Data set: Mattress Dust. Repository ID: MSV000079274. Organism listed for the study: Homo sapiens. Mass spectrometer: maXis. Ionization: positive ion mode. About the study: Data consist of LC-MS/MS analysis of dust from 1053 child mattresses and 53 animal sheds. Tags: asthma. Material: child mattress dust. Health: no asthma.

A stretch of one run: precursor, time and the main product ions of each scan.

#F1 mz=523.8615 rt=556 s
284.264 = 10%; 283.262 = 100%; 200.135 = 6%;
199.132 = 90%; 177.111 = 6%; 144.074 = 6%;
133.088 = 7%

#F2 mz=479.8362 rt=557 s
437.227 = 29%; 421.243 = 26%; 413.285 = 28%;
377.209 = 78%; 333.189 = 62%; 289.160 = 28%;
210.111 = 22%; 199.096 = 29%; 177.111 = 100%;
166.090 = 29%; 144.077 = 71%; 133.085 = 83%

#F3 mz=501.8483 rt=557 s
177.112 = 100%; 144.577 = 87%; 133.086 = 91%

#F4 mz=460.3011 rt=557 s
460.303 = 100%; 333.188 = 8%; 144.075 = 10%;
133.086 = 9%

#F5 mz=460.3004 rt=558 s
460.301 = 100%; 457.298 = 5%; 377.211 = 8%;
334.194 = 5%; 333.189 = 7%; 177.109 = 9%;
133.087 = 13%

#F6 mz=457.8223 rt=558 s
419.235 = 32%; 377.208 = 33%; 333.189 = 37%;
331.174 = 38%; 311.289 = 31%; 289.156 = 43%;
255.232 = 32%; 177.114 = 100%; 166.090 = 38%;
144.077 = 39%; 133.087 = 79%; 125.108 = 52%

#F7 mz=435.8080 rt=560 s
133.086 = 100%

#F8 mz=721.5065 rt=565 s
721.506 = 100%

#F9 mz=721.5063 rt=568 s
721.507 = 100%

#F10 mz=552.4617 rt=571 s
552.462 = 28%; 311.281 = 4%; 310.281 = 19%;
309.278 = 100%; 200.133 = 4%; 199.134 = 66%

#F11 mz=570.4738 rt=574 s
570.474 = 23%; 313.302 = 4%; 312.298 = 16%;
311.295 = 100%; 216.131 = 9%; 215.128 = 68%;
125.097 = 3%

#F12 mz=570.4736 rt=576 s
570.476 = 44%; 313.297 = 5%; 312.299 = 32%;
311.295 = 100%; 221.138 = 5%; 217.138 = 4%;
216.131 = 26%; 215.128 = 88%
